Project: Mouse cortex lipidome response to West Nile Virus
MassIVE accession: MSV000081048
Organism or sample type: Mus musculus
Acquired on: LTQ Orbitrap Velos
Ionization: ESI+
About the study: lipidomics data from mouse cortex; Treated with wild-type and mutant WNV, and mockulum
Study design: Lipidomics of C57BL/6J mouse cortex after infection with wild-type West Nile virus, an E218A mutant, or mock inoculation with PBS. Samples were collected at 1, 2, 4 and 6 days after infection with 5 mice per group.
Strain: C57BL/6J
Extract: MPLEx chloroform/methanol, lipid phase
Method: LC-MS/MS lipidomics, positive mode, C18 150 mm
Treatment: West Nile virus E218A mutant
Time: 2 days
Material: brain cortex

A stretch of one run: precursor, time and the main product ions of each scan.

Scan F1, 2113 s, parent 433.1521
193.061 4
215.156 14
222.973 14
244.964 18
279.059 37
321.067 37
377.117 100
433.153 31

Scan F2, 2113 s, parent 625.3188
147.117 17
148.120 18
149.123 6
244.997 6
246.001 5
247.002 12
248.005 5
379.097 7
380.100 9
434.158 7
435.160 28
436.162 53
437.165 29
625.323 100

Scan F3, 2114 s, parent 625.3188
217.079 22
273.256 32
297.901 27
299.181 39
339.248 48
359.261 27
435.307 52
436.320 91
437.217 85
481.362 29
512.350 27
513.404 33
568.193 25
569.155 100

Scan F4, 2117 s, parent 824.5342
109.065 3
117.070 3
119.085 3
131.085 4
184.073 100
185.077 6
294.315 5
341.304 10
389.206 4
485.204 3
568.239 4
665.514 14

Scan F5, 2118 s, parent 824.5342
433.392 23
480.276 32
504.200 18
568.331 65
569.304 21
665.529 18
674.868 16
679.453 14
683.601 61
700.697 18
726.853 18
765.609 18
805.925 18
806.677 100

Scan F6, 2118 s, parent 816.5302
121.065 4
142.026 16
184.073 100
185.077 8
257.190 8
299.201 8
310.309 4
317.211 6
341.304 44
354.130 5
395.316 6
479.374 7
639.500 3
657.509 6

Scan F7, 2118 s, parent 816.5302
341.305 28
466.220 13
482.257 14
532.181 12
620.534 25
631.774 14
639.531 20
675.526 53
755.427 32
757.623 23
780.604 49
798.558 100
799.202 13
816.539 53

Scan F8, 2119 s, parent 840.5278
184.076 30
404.184 43
508.523 25
536.294 20
650.634 19
681.546 50
696.646 26
699.670 40
708.259 25
709.463 21
721.551 29
738.410 42
795.452 17
822.534 100

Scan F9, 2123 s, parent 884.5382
341.237 14
508.316 17
526.305 13
600.393 12
624.450 52
754.038 10
770.539 9
797.557 69
799.525 14
825.514 16
840.671 9
848.616 26
866.468 100
867.162 30

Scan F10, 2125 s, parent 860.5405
184.073 100
185.077 15
186.078 5
207.997 7
576.226 4
677.472 5
719.487 4

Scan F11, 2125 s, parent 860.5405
397.340 41
465.120 28
508.415 25
510.105 23
526.331 29
576.361 46
675.330 28
719.547 28
801.586 77
804.970 23
816.594 21
817.468 42
818.302 35
842.620 100

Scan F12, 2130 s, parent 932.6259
287.045 23
553.452 37
621.419 92
643.359 22
664.408 18
672.571 24
791.576 60
812.636 26
845.562 100
872.760 23
873.597 44
874.454 19
902.536 81
914.738 82

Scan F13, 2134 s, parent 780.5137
184.064 4
439.790 4
597.477 12
600.628 4
639.436 23
721.428 100
737.342 4
762.490 19

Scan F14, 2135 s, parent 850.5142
341.365 3
665.525 100
709.492 5
752.673 4
763.358 6
807.565 8
832.546 19

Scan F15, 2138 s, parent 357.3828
113.122 7
115.075 15
123.019 4
133.010 5
150.165 4
215.067 3
227.173 3
241.161 4
245.170 34
287.348 3
312.215 6
339.281 25
340.362 100
341.036 4

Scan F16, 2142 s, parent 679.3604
165.994 26
210.805 22
260.190 24
321.668 36
410.113 100
411.158 49
441.444 28
456.683 37
547.570 29
586.372 44
619.392 44
643.554 31
661.195 48
662.402 86

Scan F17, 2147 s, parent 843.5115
129.054 5
173.020 4
184.073 100
185.077 15
293.227 5
311.237 11
342.310 4
361.273 9
385.273 10
597.465 5
660.463 10
671.506 7
689.517 5
843.506 29

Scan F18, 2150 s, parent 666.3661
215.143 4
223.052 4
271.206 8
279.115 9
335.177 11
433.154 6
453.122 9
509.186 42
565.248 13
621.311 100

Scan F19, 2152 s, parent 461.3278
206.096 4
208.000 8
322.289 31
360.255 8
378.206 23
443.309 70
444.288 100
445.268 7
461.321 11

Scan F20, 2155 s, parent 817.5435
163.112 27
164.115 8
184.073 74
219.174 100
220.178 46
341.303 6
344.254 4
635.466 11
677.475 8
759.468 4

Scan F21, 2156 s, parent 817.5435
184.096 4
344.235 6
576.331 33
577.285 52
632.287 35
633.361 100
677.662 10
688.480 7
689.449 22
695.592 6
759.570 13
775.577 18
782.670 8
800.572 32

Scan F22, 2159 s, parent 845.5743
163.112 23
184.073 30
219.174 100
662.483 28
704.493 12
721.502 16
786.472 7
802.468 7

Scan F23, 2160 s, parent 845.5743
219.082 15
576.304 79
632.223 39
660.545 8
704.458 21
721.505 25
722.491 11
784.486 8
785.553 13
786.548 100
801.591 11
802.468 59
809.599 9
827.509 79

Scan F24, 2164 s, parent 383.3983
117.101 10
135.140 8
161.053 12
189.236 17
203.188 9
275.212 14
291.344 7
295.187 7
299.292 11
301.209 19
327.231 19
337.299 11
351.028 8
365.307 100

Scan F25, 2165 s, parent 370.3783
227.153 13
240.223 6
254.075 6
260.272 7
280.999 7
282.036 6
295.016 13
307.732 8
325.316 22
328.180 26
329.012 19
334.394 19
352.332 100
353.283 42

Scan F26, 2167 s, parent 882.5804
183.970 16
506.326 7
524.345 21
542.317 6
646.490 8
648.479 9
664.412 16
696.625 4
697.537 28
795.469 16
822.525 6
824.710 6
846.635 20
864.579 100

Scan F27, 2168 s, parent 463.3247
208.026 5
209.971 7
322.238 27
323.260 8
362.236 9
379.341 3
380.197 24
444.312 14
445.312 90
446.277 100
447.329 12

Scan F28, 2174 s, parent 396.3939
103.098 8
112.967 16
181.108 14
223.066 79
242.291 14
248.208 20
319.245 42
335.982 48
339.099 33
354.357 26
360.145 16
378.403 100
379.295 82
394.021 20

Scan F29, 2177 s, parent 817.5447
219.187 13
538.630 3
576.380 70
630.805 8
631.800 10
632.401 100
676.585 5
688.497 15
719.552 7
757.529 5
758.608 4
774.604 6
799.473 6
800.784 4

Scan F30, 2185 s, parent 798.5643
184.002 7
415.187 8
515.183 9
542.134 13
571.206 12
576.396 16
657.721 7
658.570 7
662.726 9
717.038 17
739.559 100
742.466 8
755.508 15
780.692 45

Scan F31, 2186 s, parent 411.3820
109.135 55
126.916 29
182.079 11
211.065 23
249.789 19
267.252 18
309.113 11
319.245 13
327.025 14
365.155 17
367.424 14
369.188 22
392.383 17
393.441 100

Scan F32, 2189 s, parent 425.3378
185.121 12
219.147 8
311.262 10
327.125 12
353.326 30
355.004 10
365.286 34
367.408 10
368.240 38
369.218 100
380.237 11
389.368 13
407.364 78
408.334 27

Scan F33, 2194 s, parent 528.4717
220.251 17
295.219 15
309.181 34
387.413 27
394.453 25
396.351 16
416.092 14
446.268 16
465.204 45
483.422 39
490.410 36
496.526 18
499.201 26
510.553 100

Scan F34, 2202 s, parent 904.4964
110.021 5
120.966 27
207.998 100
209.002 13
210.002 9
488.224 4
697.510 9
717.483 4
718.487 6
719.491 41

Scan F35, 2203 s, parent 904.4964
208.001 8
526.314 5
697.637 21
717.575 5
718.578 28
719.489 100
720.493 4
737.599 7
804.474 3
805.747 3
806.568 15
815.485 5
817.451 45

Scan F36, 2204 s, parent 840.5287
341.393 10
620.402 30
633.690 9
655.693 13
660.639 17
663.465 9
681.526 12
699.720 11
742.673 10
753.526 11
781.534 9
797.625 16
804.582 26
822.661 100

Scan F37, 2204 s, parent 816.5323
91.054 4
105.069 3
120.966 4
142.026 4
184.073 100
207.997 3
299.200 8
341.304 36
395.313 5
465.362 5
479.374 7
675.523 5
718.488 20

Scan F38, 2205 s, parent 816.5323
391.959 10
496.366 11
600.586 18
611.980 10
628.597 11
670.443 6
676.491 6
693.611 14
718.418 69
729.394 19
760.123 12
771.283 9
777.838 6
816.523 100

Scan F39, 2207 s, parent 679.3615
175.951 25
357.275 17
407.353 14
443.171 28
458.372 18
523.470 15
525.424 26
535.765 13
564.338 11
579.669 56
614.946 31
616.599 11
661.698 100
670.200 27

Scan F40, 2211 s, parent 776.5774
184.089 14
261.252 3
298.217 3
494.864 3
515.522 9
604.598 5
635.586 8
660.538 4
718.673 6
733.200 9
758.589 100
759.224 10

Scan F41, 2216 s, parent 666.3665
199.169 5
215.143 3
223.052 4
271.206 8
279.115 10
335.177 10
433.154 7
453.123 8
509.186 43
565.247 12
621.310 100

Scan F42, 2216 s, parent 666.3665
185.115 11
196.058 11
291.320 11
309.290 14
324.201 14
325.305 25
367.352 11
382.339 16
396.418 23
425.503 15
584.569 20
621.383 100
622.010 34
648.306 21

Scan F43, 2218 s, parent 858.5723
110.021 4
120.966 18
125.000 4
184.073 100
207.998 46
220.956 4
393.166 7
394.168 5
509.203 41
531.181 4
549.194 6
673.519 4
675.451 4
760.429 16

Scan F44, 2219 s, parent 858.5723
207.957 8
497.285 9
498.247 5
509.264 28
651.524 16
652.239 5
673.589 76
718.628 18
758.512 5
760.478 100
771.465 43
799.520 21
840.593 19
841.731 6

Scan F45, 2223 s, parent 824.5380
125.000 3
184.073 100
185.077 12
294.315 6
341.306 4
366.244 4
641.513 5
683.522 3

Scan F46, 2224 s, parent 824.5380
183.954 4
341.348 5
392.292 5
433.242 6
639.566 6
647.588 3
665.458 12
683.491 22
748.535 36
763.487 5
765.460 15
766.642 6
788.585 16
806.483 100

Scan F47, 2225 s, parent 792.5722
184.006 14
468.429 6
604.439 7
651.602 17
669.662 7
682.486 30
686.300 8
688.704 10
694.631 14
705.380 7
721.719 6
758.610 39
774.678 100
792.563 67

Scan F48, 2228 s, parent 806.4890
183.980 19
415.236 3
621.488 100
647.546 4
665.470 22
666.144 4
683.437 3
708.529 12
745.502 13
747.405 39
763.417 20
770.596 4
788.487 65
789.829 6

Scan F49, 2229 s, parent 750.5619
184.042 100
328.322 7
343.425 6
359.110 6
446.226 7
447.333 6
480.563 14
588.285 8
608.632 12
609.534 86
651.481 11
652.504 33
653.555 16
732.521 6

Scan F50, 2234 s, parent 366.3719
102.100 100
198.158 24
212.162 23
226.274 18
240.121 21
247.195 34
254.195 18
265.277 13
268.226 20
282.213 20
296.359 17
310.261 22
348.242 22
349.201 14

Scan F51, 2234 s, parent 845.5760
163.112 44
184.073 17
219.174 100
346.175 7
364.186 25
470.229 11
662.483 22
704.487 5

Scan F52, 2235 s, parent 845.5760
219.165 6
470.227 10
526.294 11
576.323 6
632.302 28
660.583 3
688.378 100
744.390 8
745.685 4
786.521 13
802.670 3
827.552 9

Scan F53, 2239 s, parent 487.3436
205.976 5
207.998 6
348.293 27
349.380 5
386.287 8
404.270 20
405.287 4
469.322 53
470.292 100
471.385 27
487.344 12

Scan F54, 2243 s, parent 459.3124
403.218 7
441.301 100
442.283 37

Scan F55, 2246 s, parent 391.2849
113.155 10
149.008 20
195.236 13
225.226 12
233.111 6
243.119 6
251.244 10
279.123 35
289.329 4
331.153 7
346.383 13
355.401 13
373.352 100
374.421 6

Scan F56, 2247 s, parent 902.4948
207.915 4
695.563 14
717.499 100
718.180 4
735.521 3
804.510 8
815.448 35

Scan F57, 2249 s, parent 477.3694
114.137 49
123.117 62
137.059 58
169.959 56
252.013 54
354.847 45
405.337 100

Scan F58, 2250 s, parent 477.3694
123.065 9
213.128 7
309.254 7
335.195 9
377.768 9
379.179 7
403.281 11
417.262 13
418.290 9
432.398 11
449.284 9
458.321 13
459.439 100
460.361 70

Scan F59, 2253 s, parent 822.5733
184.009 66
386.202 13
431.279 6
556.255 6
604.357 39
663.554 7
681.640 33
761.584 6
763.612 40
764.620 7
779.547 15
786.617 7
804.530 100
805.408 6

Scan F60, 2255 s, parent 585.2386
211.090 24
339.943 18
568.087 100

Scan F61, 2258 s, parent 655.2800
143.087 20
144.964 17
203.212 16
295.183 19
311.290 23
314.269 29
315.134 28
371.355 26
447.196 14
599.409 100
600.038 16
619.620 24
636.511 33
637.463 23

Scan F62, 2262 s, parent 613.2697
201.238 17
212.996 44
289.162 21
319.174 30
329.251 54
389.163 18
467.323 100
485.210 23
520.022 53
583.856 42
598.340 18

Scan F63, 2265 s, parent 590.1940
132.996 10
305.326 11
307.247 12
334.238 27
491.324 8
529.598 12
531.192 28
543.488 12
545.599 12
547.471 12
554.413 17
571.683 100
572.517 86
573.421 60

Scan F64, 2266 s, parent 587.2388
211.112 16
212.161 7
213.104 5
339.997 5
342.037 10
568.445 9
569.365 28
570.245 100

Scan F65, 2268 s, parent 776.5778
184.118 10
645.463 4
660.224 3
678.685 4
688.357 9
758.608 100
759.423 6
774.120 3
776.572 25

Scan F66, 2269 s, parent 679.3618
234.195 15
398.161 19
431.116 12
508.479 45
595.463 15
621.332 33
635.187 62
650.237 42
661.459 100

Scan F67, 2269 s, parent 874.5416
91.892 5
117.966 5
120.966 17
184.073 60
207.998 65
286.729 6
496.399 5
671.490 7
688.502 6
689.509 100
691.432 6
715.469 7
733.474 8
824.848 6

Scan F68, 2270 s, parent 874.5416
687.647 4
689.511 100
707.648 5
733.495 11
751.631 3
769.584 4
776.631 6
787.504 37
814.627 4
815.541 7
842.753 6
856.596 76

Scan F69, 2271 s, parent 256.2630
80.983 5
102.138 20
125.168 14
144.117 11
174.188 5
186.094 12
198.211 22
201.114 5
211.154 24
214.135 28
220.225 9
228.172 27
238.173 48
239.208 100

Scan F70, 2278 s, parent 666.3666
215.143 4
223.051 5
271.205 8
279.115 11
335.176 10
433.153 8
453.122 10
509.185 42
565.247 11
621.310 100

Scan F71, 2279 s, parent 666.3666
269.105 5
290.108 6
307.291 6
310.680 8
332.739 6
341.271 5
342.306 6
385.055 8
400.235 11
409.280 8
621.366 100
623.225 14
648.393 10
653.176 7

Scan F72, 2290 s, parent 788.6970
184.021 13
435.467 78
506.334 5
522.348 12
603.666 14
645.672 6
647.474 100
648.432 7
665.560 9
712.664 11
729.436 12
745.464 27
770.580 36
771.577 5

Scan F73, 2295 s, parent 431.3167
170.040 9
206.022 21
208.996 4
228.275 3
292.354 5
318.929 15
320.901 29
348.241 51
414.294 100

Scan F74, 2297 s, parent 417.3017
170.084 10
206.060 22
212.193 4
278.258 4
334.221 51
400.285 100

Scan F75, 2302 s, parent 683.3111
264.263 39
400.350 23
491.521 42
499.543 71
502.454 78
503.550 68
505.528 28
507.578 25
520.616 24
563.538 40
585.474 26
654.368 23
664.497 63
665.403 100

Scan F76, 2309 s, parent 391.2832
113.056 40
148.986 92
166.992 18
261.082 27
279.205 100
373.390 9

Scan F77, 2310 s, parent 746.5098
364.205 100
383.234 64
605.536 25
703.578 3
728.492 35
729.561 4

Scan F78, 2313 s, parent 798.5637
125.000 5
146.982 28
184.073 100
615.495 69

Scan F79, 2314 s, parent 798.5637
184.030 5
615.599 13
739.521 100
780.544 21

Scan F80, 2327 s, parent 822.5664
184.019 12
430.748 3
481.960 5
536.386 5
604.438 7
681.606 49
682.502 4
699.722 13
700.552 4
762.607 7
763.497 30
779.514 42
786.706 6
804.563 100

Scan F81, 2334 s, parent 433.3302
127.057 4
141.116 5
208.885 8
210.931 11
275.096 11
289.201 9
293.167 12
307.206 9
318.879 12
320.857 100
322.875 79
350.293 4
415.452 5
416.235 9

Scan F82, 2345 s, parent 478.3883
107.022 7
114.068 8
149.023 53
222.951 7
226.853 7
460.334 24
478.393 100

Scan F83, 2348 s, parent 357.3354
135.101 14
177.147 19
187.028 12
212.142 16
229.162 15
233.135 19
245.084 23
257.088 14
285.152 58
287.271 19
315.368 30
339.242 100
340.079 35
357.336 82

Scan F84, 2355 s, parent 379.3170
135.175 14
151.023 8
177.039 19
195.967 36
209.119 26
225.177 7
247.025 9
308.193 10
317.213 9
333.350 25
336.915 100
361.384 79
362.051 20

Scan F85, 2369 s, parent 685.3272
228.010 46
264.318 54
393.271 66
430.192 88
479.364 60
528.565 65
531.566 51
585.540 43
586.584 72
597.208 49
641.310 100
649.312 44
650.430 100
667.535 53

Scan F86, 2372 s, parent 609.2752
371.017 100
371.771 5
383.428 4

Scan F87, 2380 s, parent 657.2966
195.948 6
204.048 12
241.179 15
274.050 100
292.081 88
317.179 8
342.294 12
354.695 6
369.193 7
454.197 25
457.248 7
591.220 7
621.610 17
639.333 15

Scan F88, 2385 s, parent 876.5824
124.937 3
142.948 5
184.073 12
207.998 5
461.204 10
509.203 15
691.517 16
789.443 100

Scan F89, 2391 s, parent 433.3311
99.076 17
127.082 62
141.079 74
148.988 6
167.031 5
275.062 100
288.240 7
289.128 59
293.121 50
307.254 36
320.903 28
322.968 24
415.417 6
416.351 5

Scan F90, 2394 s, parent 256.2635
67.076 8
108.125 10
152.093 8
172.186 21
197.040 7
202.161 19
209.093 11
210.119 15
211.132 30
214.191 26
220.230 45
221.270 23
238.121 100
239.088 64

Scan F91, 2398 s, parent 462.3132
179.025 5
206.991 14
220.052 30
236.201 7
254.241 40
256.223 100
444.313 45
445.344 10
462.313 10
